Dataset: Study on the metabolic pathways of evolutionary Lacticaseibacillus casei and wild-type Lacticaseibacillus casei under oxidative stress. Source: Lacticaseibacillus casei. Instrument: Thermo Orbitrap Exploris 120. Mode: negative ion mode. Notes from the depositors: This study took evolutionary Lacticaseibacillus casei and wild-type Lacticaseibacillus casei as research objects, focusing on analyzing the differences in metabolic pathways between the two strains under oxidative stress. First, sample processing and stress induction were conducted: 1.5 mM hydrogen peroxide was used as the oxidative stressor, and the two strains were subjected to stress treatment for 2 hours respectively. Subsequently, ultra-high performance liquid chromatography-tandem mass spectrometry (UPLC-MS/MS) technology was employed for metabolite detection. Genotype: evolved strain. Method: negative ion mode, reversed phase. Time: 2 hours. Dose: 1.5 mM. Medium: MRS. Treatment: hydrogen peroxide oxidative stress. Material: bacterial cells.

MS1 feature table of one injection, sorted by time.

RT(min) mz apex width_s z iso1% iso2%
3.59 249.0883 1.3e6 2 1 14 -
3.59 417.2147 1.0e6 3 1 20 -
3.59 409.2095 8.1e5 3 1 24 -
3.59 819.4269 5.5e5 4 1 49 -
3.60 621.2903 1.9e6 2 1 27 29
3.60 404.1468 8.3e5 2 1 28 -
3.60 631.3205 7.9e5 2 - - -
3.60 650.2513 7.1e5 4 1 44 -
3.60 527.1922 5.9e5 2 1 45 34
3.60 157.0508 4.9e5 3 - - -
3.60 440.2151 4.4e5 3 - - -
3.60 461.1684 3.1e6 4 1 25 -
3.60 230.0673 4.3e5 2 - - -
3.61 478.2313 1.4e6 2 1 24 -
3.61 372.1781 6.3e5 2 - - -
3.61 277.1561 3.3e6 2 1 17 -
3.61 836.4326 2.7e6 3 1 52 18
3.61 488.2521 1.1e6 2 - - -
3.61 715.2832 7.9e5 3 1 38 -
3.62 525.2494 1.7e6 2 1 38 34
3.62 581.2955 1.6e6 2 1 27 17
3.62 869.4624 4.8e5 3 1 44 -
3.62 391.2099 3.0e6 2 1 20 -
3.62 603.2792 8.3e5 2 1 30 -
3.62 482.2146 7.9e5 2 1 25 -
3.62 484.2420 6.0e5 3 1 22 -
3.63 736.3906 3.0e6 3 1 39 10
3.63 342.2402 2.9e6 3 1 19 -
3.63 378.2171 1.5e6 3 1 15 27
3.63 186.1138 8.1e5 3 - - -
3.63 250.0725 7.6e5 3 - - -
3.63 362.2089 7.1e5 2 1 25 -
3.63 565.1210 6.3e5 3 1 33 -
3.63 153.0195 5.8e5 2 - - -
3.63 826.3282 5.1e5 2 1 47 -
3.63 665.3163 2.2e6 2 1 36 38
3.63 675.3462 1.7e6 2 1 36 12
3.63 423.2255 1.5e6 2 1 17 -
3.63 194.0462 7.5e5 2 - - -
3.63 492.2575 6.3e5 2 - - -
3.63 263.1042 5.6e5 3 - - -
3.63 602.2112 5.2e5 2 1 35 -
3.63 592.2423 4.9e5 2 2 109 -
3.63 512.2375 4.5e5 4 1 37 -
3.63 640.3328 4.5e5 3 - - -
3.63 321.1099 4.5e5 3 - - -
3.64 454.2315 5.9e5 4 - - -
3.64 346.1413 5.8e5 2 1 24 -
3.64 383.1941 4.4e5 7 - - -
3.64 245.1146 4.3e5 5 - - -
3.64 317.1723 1.3e6 1 - - -
3.64 236.0568 1.1e6 3 1 15 -
3.64 913.4886 8.1e5 3 1 49 -
3.64 561.2786 7.6e5 3 1 33 -
3.64 257.1511 6.5e5 2 - - -
3.64 527.2261 5.9e5 2 1 42 -
3.64 427.2567 5.4e5 3 - - -
3.65 338.0887 1.4e6 2 1 18 -
3.65 227.1041 8.4e5 2 - - -
3.65 566.7519 7.2e5 3 2 60 -
3.65 560.2737 6.0e5 3 - - -
3.65 556.2631 5.7e5 6 - - -
3.65 625.3223 1.9e6 2 1 25 26
3.65 601.3004 1.6e6 3 1 34 -
3.65 615.3161 9.7e5 2 1 38 -
3.65 244.0831 8.8e5 3 - - -
3.65 471.2832 8.1e5 3 1 33 -
3.65 559.2990 5.5e5 2 1 31 -
3.65 130.0876 5.5e5 3 - - -
3.65 406.1992 5.4e5 5 1 37 -
3.66 618.2798 9.0e5 2 1 37 -
3.66 755.3979 7.1e5 2 1 46 -
3.66 519.2112 7.0e5 3 1 26 29
3.66 635.3535 5.7e5 2 - - -
3.66 526.3261 5.1e5 2 1 31 -
3.66 883.4491 5.0e5 3 2 112 -
3.66 656.2988 2.2e6 2 2 69 -
3.66 174.0774 2.0e6 2 1 8 -
3.66 207.0778 1.3e6 2 1 12 -
3.66 364.1882 8.5e5 5 - - -
3.66 164.0720 7.3e5 2 - - -
3.66 348.1932 5.1e5 5 - - -
3.66 641.2981 5.0e5 2 1 29 -
3.66 316.1674 4.5e5 2 - - -
3.66 522.3306 4.2e5 2 - - -
3.66 709.3439 2.5e6 2 1 38 37
3.66 334.1777 2.3e6 4 1 21 -
3.66 828.4007 7.2e5 2 1 48 -
3.66 411.2618 6.2e5 2 1 23 -
3.66 629.3316 5.6e5 2 1 43 -
3.66 535.1102 5.0e5 3 - - -
3.66 188.0931 4.9e5 2 - - -
3.66 723.3340 4.4e5 3 1 41 -
3.67 657.3280 1.7e6 3 1 45 12
3.67 551.2846 1.6e6 3 1 22 -
3.67 212.0931 1.5e6 2 1 10 -
3.67 957.5146 1.4e6 3 1 46 16
3.67 202.1088 1.3e6 2 1 9 -
3.67 397.2460 1.2e6 7 - - -
3.67 551.2159 9.6e5 1 1 31 -
3.67 225.1135 1.6e6 2 1 13 -
3.67 311.0809 1.1e6 2 - - -
3.67 390.1674 1.0e6 3 - - -
3.67 597.2903 4.9e5 6 - - -
3.67 311.1406 4.6e5 1 - - -
3.68 616.2457 3.0e6 4 1 34 9
3.68 392.1832 2.4e6 2 1 18 -
3.68 192.0669 8.3e5 2 - - -
3.68 718.3688 4.9e5 3 - - -
3.68 900.4488 2.0e6 2 1 58 19
3.68 497.3355 1.2e6 2 1 29 -
3.68 679.3768 8.8e5 2 1 30 -
3.69 669.3480 1.9e6 2 1 32 40
3.69 530.2399 1.6e6 2 1 26 37
3.69 753.3699 2.8e6 2 1 39 34
3.69 455.2154 1.7e6 3 1 23 -
3.69 849.4717 1.2e6 2 1 42 -
3.69 85.0659 9.0e5 2 - - -
3.69 222.0774 8.5e5 2 - - -
3.69 378.2036 7.0e5 3 1 25 -
3.69 199.0590 6.3e5 2 - - -
3.70 918.4480 1.1e6 3 1 56 19
3.70 431.2303 8.9e5 4 1 25 -
3.70 266.1149 7.8e5 2 - - -
3.70 285.1323 4.4e5 1 - - -
3.70 130.0874 1.3e6 1 1 13 -
3.70 437.2773 8.2e5 3 1 29 -
3.70 304.1771 4.3e5 1 - - -
3.71 713.3740 3.3e6 3 1 40 21
3.71 374.2087 2.1e6 4 1 23 -
3.71 723.4033 1.8e6 2 1 33 10
3.71 255.1353 1.1e6 4 - - -
3.71 397.2098 9.4e5 5 1 24 -
3.71 652.3322 8.5e5 2 - - -
3.71 539.2645 6.8e5 2 - - -
3.71 287.1252 6.3e5 5 - - -
3.71 439.2933 6.3e5 5 1 30 -
3.71 927.5033 5.1e5 3 1 40 -
3.71 272.1254 4.9e5 2 - - -
3.71 524.2735 4.5e5 3 - - -
3.71 178.0512 4.2e5 3 - - -
3.72 797.3956 1.8e6 2 1 46 42
3.72 189.0771 8.1e5 3 - - -
3.72 250.1087 4.1e5 2 - - -
3.73 121.0296 3.1e6 2 1 9 -
3.73 637.2273 1.1e6 3 1 34 -
3.73 376.2247 9.5e5 2 1 23 -
3.73 356.2556 8.7e5 2 1 23 -
3.73 763.4714 7.1e5 2 1 44 -
3.73 298.1301 6.5e5 2 - - -
3.73 565.2998 6.0e5 3 - - -
3.73 392.2324 5.8e5 2 - - -
3.73 477.2352 4.4e5 2 - - -
3.73 372.1567 2.9e6 2 1 23 -
3.73 390.1673 1.2e6 2 1 24 -
3.73 195.0777 1.0e6 2 - - -
3.73 483.2465 6.9e5 2 - - -
3.74 685.3192 2.8e6 2 2 73 -
3.74 84.0444 1.2e6 2 - - -
3.74 488.2633 1.1e6 3 - - -
3.74 491.2293 9.1e5 2 1 15 28
3.74 243.0989 5.6e5 4 - - -
3.74 976.5492 5.0e5 3 1 44 -
3.74 84.1558 4.6e5 1 - - -
3.74 767.4295 2.5e6 2 1 39 11
3.74 566.2833 2.3e6 3 1 31 8
3.74 455.2516 2.1e6 2 1 22 -
3.74 641.2922 1.4e6 2 2 68 -
3.74 585.3049 1.2e6 4 1 46 -
3.74 575.2716 1.2e6 2 2 62 -
3.74 201.0883 1.1e6 3 1 10 19
3.74 792.3717 1.1e6 2 1 42 36
3.74 130.0511 8.1e5 3 - - -
3.74 206.0824 5.5e5 2 - - -
3.74 625.3368 2.5e6 3 1 43 9
3.74 841.4227 1.4e6 2 1 44 53
3.74 326.1725 6.6e5 3 - - -
3.74 971.5291 5.9e5 3 1 55 -
3.75 812.4425 3.3e6 2 1 41 14
3.75 257.1146 9.8e5 8 - - -
3.75 173.0821 7.2e5 2 - - -
3.75 350.1490 6.9e5 3 1 17 29
3.75 443.1944 6.9e5 2 1 25 -
3.75 685.3678 5.0e5 3 - - -
3.75 238.0854 4.8e5 2 - - -
3.75 443.1578 4.7e5 2 1 39 -
3.75 690.3366 1.6e6 2 1 42 12
3.75 314.1725 1.3e6 3 1 17 -
3.75 362.9503 5.1e5 2 - - -
3.75 364.9472 4.4e5 2 - - -
3.76 243.1717 9.4e5 3 1 14 -
3.76 469.2310 6.5e5 4 - - -
3.76 733.3884 5.6e5 3 1 45 -
3.76 674.2799 4.9e5 3 1 39 -
3.76 811.4556 2.6e6 2 - - -
3.77 885.4476 1.0e6 2 1 42 36
3.77 801.4268 8.1e5 2 1 51 45
3.77 395.1822 4.6e5 1 - - -
3.77 404.1835 5.1e5 2 - - -
3.78 385.1408 1.7e6 2 1 21 -
3.78 651.3257 1.3e6 2 1 39 -
3.78 620.3101 1.3e6 3 1 43 12
3.78 356.9022 1.2e6 2 - - -
3.78 560.2699 9.6e5 5 1 33 -
3.78 581.2948 7.6e5 2 1 29 -
3.78 680.3275 7.3e5 3 - - -
3.78 183.0665 5.3e5 2 - - -
3.78 761.4223 4.7e5 2 1 44 -
3.78 264.0880 3.1e6 2 1 15 -
3.78 112.9857 1.2e6 22 - - -
3.78 611.3052 1.1e6 2 - - -
3.78 301.1408 7.0e5 5 - - -
3.78 246.0774 5.8e5 2 - - -
3.79 855.4822 2.3e6 2 1 43 13
3.79 129.0194 1.2e6 129 - - -
3.79 471.2623 8.4e5 2 1 25 -
3.79 777.4140 6.5e5 2 1 46 -
3.79 405.2245 5.8e5 3 1 21 -
3.79 602.3316 5.6e5 4 1 43 -
3.79 929.4743 5.0e5 2 1 49 50
3.79 845.4537 4.9e5 2 1 38 40
3.79 187.0073 3.2e6 2 1 12 5
3.79 236.0931 1.1e6 2 1 11 -
3.79 329.1358 6.7e5 5 1 16 -
3.79 468.2470 6.0e5 4 1 22 -
3.79 498.2576 5.6e5 3 1 32 -
3.79 217.1083 5.2e5 2 - - -
3.79 723.3319 4.9e5 3 1 38 -
3.80 117.0194 1.1e6 67 - - -
3.80 186.0774 9.5e5 3 - - -
3.80 564.2604 4.2e5 2 1 45 51
3.80 793.4114 2.0e6 2 1 46 13
3.80 437.2409 8.2e5 5 1 21 -
3.80 407.2039 7.2e5 3 1 18 -
3.80 389.1933 6.9e5 2 1 19 -
3.80 328.1881 6.7e5 3 1 18 -
3.80 116.0354 5.1e5 107 - - -
3.80 575.2475 4.5e5 8 - - -
3.81 208.0617 3.1e6 2 1 13 -
3.81 213.0883 5.3e5 2 - - -
3.81 983.5292 2.3e6 2 1 54 19
3.81 899.5081 1.7e6 2 1 52 13
3.81 91.0480 8.1e5 1 - - -
3.81 617.2587 6.7e5 3 1 26 -
3.81 560.2368 6.1e5 4 1 29 -
3.81 188.0931 4.5e5 3 - - -
3.81 783.3684 4.3e5 2 1 40 -
3.81 632.2399 1.1e6 3 - - -
3.81 293.1276 5.5e5 3 - - -
3.82 257.1509 2.6e6 3 1 13 -
3.82 572.2732 1.1e6 2 1 32 -
3.82 244.1193 6.4e5 3 - - -
3.82 560.7678 4.8e5 2 - - -
3.82 231.0988 4.3e5 2 - - -
3.82 488.2155 1.0e6 2 1 28 -
3.82 461.2029 6.4e5 2 1 28 -
3.82 179.0352 5.5e5 6 - - -
3.83 411.2252 1.4e6 3 1 20 -
3.83 943.5342 1.1e6 2 1 43 15
3.83 366.9240 1.1e6 2 1 11 80
3.83 228.0880 8.1e5 2 1 16 -
3.83 865.4674 6.9e5 2 1 38 12
3.83 540.2693 4.3e5 4 1 25 -
3.83 447.2022 4.2e5 5 1 23 33
3.84 235.0727 4.7e5 2 - - -
3.84 294.9110 4.7e5 3 - - -
3.84 987.5606 5.9e5 2 1 59 -
3.84 849.4739 4.5e5 2 1 61 -
3.84 216.0879 4.4e5 3 - - -
3.85 231.0777 3.0e6 2 1 14 -
3.85 439.2567 6.4e5 3 1 27 -
3.85 410.1490 5.9e5 2 1 25 -
3.85 802.3059 5.4e5 3 1 59 -
3.85 425.2409 4.9e5 5 1 25 -
3.85 374.1723 9.1e5 2 1 25 -
3.85 396.9346 5.9e5 3 - - -
3.85 909.4926 5.1e5 2 1 56 -
3.85 678.3841 5.0e5 2 1 50 -
3.85 327.8947 4.1e5 3 - - -
3.86 289.1197 7.4e5 3 1 22 -
3.86 193.8158 6.8e5 15 - - -
3.86 398.9315 5.6e5 2 - - -
3.86 233.0434 5.4e5 2 - - -
3.86 397.2097 5.3e5 7 - - -
3.86 147.0453 5.3e5 2 - - -
3.86 690.3844 5.2e5 2 1 40 -
3.86 325.8976 4.9e5 2 - - -
3.86 788.4001 4.5e5 3 1 49 -
3.86 228.1244 4.4e5 2 - - -
3.86 160.8422 2.1e6 24 - - -
3.86 162.8392 2.0e6 25 - - -
3.86 538.3617 7.6e5 2 1 25 -
3.86 164.8363 6.3e5 18 - - -
3.87 271.1666 2.0e6 2 1 13 -
3.87 307.1433 6.5e5 2 - - -
3.87 293.1277 6.2e5 2 - - -
3.87 455.2155 4.8e5 5 1 20 -
3.87 171.0665 1.4e6 3 1 10 -
3.87 892.4323 8.7e5 2 1 38 -
3.87 174.0563 5.6e5 2 - - -
3.87 665.3416 5.1e5 2 1 53 -
3.87 517.2311 4.8e5 3 1 36 -
3.88 112.9857 1.3e6 2 - - -
3.88 587.3306 1.1e6 2 1 27 -
3.88 245.0935 9.6e5 2 1 17 -
3.88 231.1240 4.2e5 3 - - -
3.89 101.0245 1.5e6 6 - - -
3.89 273.1095 1.2e6 2 1 11 -
3.89 454.2311 4.7e5 2 - - -
3.90 241.1084 8.8e5 2 1 14 -
3.90 164.0355 7.5e5 2 1 11 -
3.90 201.8023 1.4e6 19 - - -
3.90 271.1302 6.4e5 4 1 14 -
3.90 273.1458 6.0e5 3 - - -
3.91 483.2467 1.4e6 3 1 25 -
3.91 503.2153 4.9e5 3 1 26 -
3.91 262.0724 4.8e5 2 - - -
3.91 201.0883 8.9e5 2 - - -
3.91 639.3151 6.5e5 3 1 35 12
3.91 431.1941 5.9e5 3 1 30 -
3.91 204.0668 2.1e6 2 1 12 -
3.92 342.1097 6.5e5 2 1 19 -
3.92 471.2261 5.1e5 2 1 26 -
3.93 101.0245 1.5e6 2 - - -
3.93 718.3679 7.3e5 2 1 44 13
3.94 439.2075 8.3e5 2 1 25 -
3.94 186.1138 1.4e6 2 1 10 -
3.94 706.3318 7.1e5 3 1 37 -
3.95 244.0829 9.3e5 3 1 12 -
3.95 75.0088 3.4e6 1 - - -
3.95 669.3990 2.3e6 3 1 41 10
3.95 508.2782 1.8e6 2 1 28 -
3.95 117.0194 1.2e6 4 - - -
3.95 550.3617 4.2e5 3 1 30 -
3.96 354.2036 3.0e6 5 1 17 2
3.96 390.1804 2.1e6 5 1 18 33
3.96 467.2138 5.8e5 2 1 26 -
3.96 536.3096 8.2e5 2 1 29 -
3.96 637.2272 4.5e5 3 1 29 -
3.97 451.2566 6.2e5 5 1 31 -
3.97 737.3853 4.2e5 2 1 41 -
3.97 340.1879 9.8e5 5 1 20 -
3.98 258.0986 1.6e6 5 - - -
3.98 101.0245 1.4e6 5 - - -
3.98 291.1354 4.2e5 2 1 22 -
3.99 269.0458 1.4e6 2 1 19 -
3.99 117.0194 1.1e6 1 - - -
3.99 296.0779 1.2e6 2 1 13 -
3.99 122.0248 4.7e5 82 - - -
3.99 245.1146 7.5e5 2 1 13 -
4.00 178.0512 1.3e6 2 - - -
4.01 229.0622 1.1e6 2 1 15 -
4.01 186.0774 6.8e5 3 - - -
4.01 179.0352 6.1e5 4 1 10 -
4.01 216.0880 5.2e5 2 - - -
4.01 231.1241 4.5e5 2 1 10 -
4.02 117.0194 1.1e6 2 - - -
4.02 517.2677 6.7e5 2 1 31 -
4.03 75.0088 3.5e6 2 - - -
4.03 453.2725 4.5e5 5 1 27 -
4.03 796.4223 4.3e5 2 1 35 -
4.04 101.0245 1.4e6 3 - - -
4.04 96.9697 7.0e5 6 - - -
4.04 374.1725 1.7e6 5 1 20 -
4.05 117.0195 1.1e6 2 - - -
4.05 562.1951 5.0e5 3 1 33 -
4.05 343.2129 4.7e5 8 1 21 -
4.05 144.0668 3.4e6 3 1 8 -
4.05 388.1882 1.4e6 2 1 25 -
4.05 220.0982 1.0e6 2 1 18 -
4.05 424.1649 7.4e5 2 1 25 29
4.05 509.2626 7.3e5 3 1 27 -
4.05 270.9289 4.6e5 3 - - -
4.06 75.0088 3.6e6 3 - - -
4.06 796.3790 2.4e6 3 1 45 11
4.06 215.1040 8.9e5 3 1 10 -
4.06 230.1037 8.1e5 3 1 13 -
4.06 268.9318 7.3e5 3 - - -
4.06 241.1197 4.2e5 4 1 17 -
4.07 271.1666 1.0e6 7 - - -
4.07 485.2415 7.5e5 3 1 35 -
4.08 144.0457 2.6e6 1 1 9 -
4.08 117.0195 1.1e6 2 - - -
4.09 345.2285 1.1e6 3 1 18 -
4.09 556.2788 6.2e5 2 1 33 -
4.09 122.0248 4.3e5 2 - - -
4.10 217.0179 6.3e5 3 1 9 -
4.10 243.1241 5.1e5 2 1 12 -
4.10 149.0610 4.2e5 2 - - -
4.11 285.1823 5.1e5 5 1 14 -
4.11 570.2943 4.9e5 2 1 38 -
4.12 745.3576 3.0e6 3 1 46 14
4.12 116.9286 5.7e5 4 - - -
4.12 182.9888 4.2e5 15 - - -
4.13 213.8895 4.7e5 29 - - -
4.13 156.1031 7.0e5 3 1 8 -
4.14 112.9993 5.1e5 1 - - -
4.14 131.0351 5.3e5 11 - - -
4.14 122.0248 4.5e5 12 - - -
4.15 217.0620 5.2e5 2 1 12 -
